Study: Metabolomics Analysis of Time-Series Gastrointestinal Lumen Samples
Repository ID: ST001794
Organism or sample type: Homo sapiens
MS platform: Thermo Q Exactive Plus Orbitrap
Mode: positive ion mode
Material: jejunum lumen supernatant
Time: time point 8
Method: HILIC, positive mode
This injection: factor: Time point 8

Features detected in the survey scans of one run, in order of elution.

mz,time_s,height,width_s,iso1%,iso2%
100.1123,315,2.9e5,8,-,-
182.1182,315,6.4e5,3,18,-
74.0966,316,1.7e6,12,6,-
146.9807,316,1.1e6,54,-,-
189.1240,316,3.2e5,2,-,-
165.0915,316,4.7e5,3,-,-
429.3739,316,3.8e5,2,26,-
102.1281,317,2.0e6,3,-,-
204.1027,317,5.6e5,3,14,-
431.3853,317,4.2e5,12,30,-
202.0867,317,3.0e5,3,-,-
102.1281,317,2.2e6,11,-,-
88.1123,318,1.9e6,10,7,-
180.1024,318,4.4e5,8,9,-
86.0966,319,1.5e6,3,5,-
717.5921,319,6.8e5,4,34,-
214.1058,319,4.6e5,83,-,-
255.1134,319,4.1e5,3,-,-
209.1290,319,2.8e5,3,-,-
234.1354,319,2.8e5,6,-,-
226.1194,319,2.7e5,3,-,-
392.2553,320,1.3e6,3,21,-
214.0333,320,6.4e5,8,-,-
112.0509,320,4.5e5,3,-,-
226.1810,320,3.9e5,15,-,-
258.1090,320,3.6e5,3,-,-
228.1967,320,4.2e5,30,-,-
545.3633,320,3.8e5,3,-,-
112.1575,321,9.3e5,4,-,-
114.1607,321,3.0e5,3,-,-
247.1663,321,1.6e6,3,10,-
146.9807,321,1.2e6,10,-,-
517.3321,321,4.1e5,1,-,-
461.3749,321,3.9e5,3,-,-
114.0916,321,3.9e5,16,-,-
438.2989,321,3.3e5,4,-,-
60.0811,322,5.0e5,4,-,-
529.2950,322,4.1e5,3,-,-
232.0975,322,2.4e6,3,12,-
105.1043,322,2.4e6,4,-,-
162.1129,322,3.9e5,3,-,-
103.8147,322,7.4e5,3,-,-
104.4009,322,6.9e5,2,-,-
148.1143,322,2.9e5,2,-,-
186.0766,323,3.4e5,2,-,-
100.1123,323,2.6e5,19,-,-
135.1019,323,7.6e5,11,-,-
514.3210,324,1.2e6,3,33,-
478.2998,324,9.1e5,3,33,-
531.3476,324,8.8e5,3,29,-
61.0400,324,5.6e5,24,-,-
496.3107,324,4.3e5,3,-,-
559.3787,324,3.6e5,2,-,-
214.0712,324,3.2e5,21,-,-
161.0713,324,2.8e5,5,-,-
536.3028,324,2.6e5,2,-,-
77.0388,324,1.6e6,6,10,-
288.1926,325,1.1e6,4,-,-
481.3287,325,6.6e5,3,33,-
509.3596,325,4.0e5,3,-,-
589.3034,325,3.5e5,3,-,-
434.2034,325,2.8e5,2,-,-
253.0940,325,4.9e5,3,-,-
88.1123,326,1.6e6,2,-,-
568.3414,326,1.7e6,2,32,12
506.3489,326,1.2e6,2,34,-
551.4073,326,7.1e5,3,35,-
152.1074,326,5.4e5,3,-,-
259.1481,326,3.3e5,8,-,-
525.3548,326,2.9e5,3,33,-
472.3046,326,5.6e5,7,28,-
402.2863,326,5.4e5,3,-,-
102.1280,327,1.6e6,7,-,-
88.1124,327,1.4e6,3,-,-
92.0371,327,3.9e5,3,-,-
197.1023,327,2.9e5,4,-,-
524.3729,327,2.0e6,3,30,4
546.3573,327,1.6e6,3,33,-
226.1445,327,1.5e6,3,10,-
528.3004,328,6.5e5,5,-,-
124.0872,328,4.6e5,22,-,-
200.1651,328,2.7e5,4,-,-
214.1497,328,5.6e5,4,-,-
158.1544,328,2.7e5,3,-,-
74.0966,329,1.5e6,9,-,-
542.3255,329,9.6e5,3,27,-
137.0713,329,5.2e5,8,-,-
510.3568,329,1.7e6,3,27,5
146.9807,330,1.1e6,15,-,-
234.1356,330,6.3e5,4,-,-
152.0711,330,2.9e5,4,-,-
142.0979,330,2.6e5,2,-,-
499.3043,330,6.8e5,2,-,-
246.1707,330,4.1e5,4,-,-
481.2939,330,3.7e5,2,-,-
384.1512,331,2.6e5,2,-,-
550.3881,331,5.0e5,2,-,-
124.0828,331,3.3e5,2,-,-
128.0623,332,3.9e5,2,-,-
93.0701,332,2.6e5,2,-,-
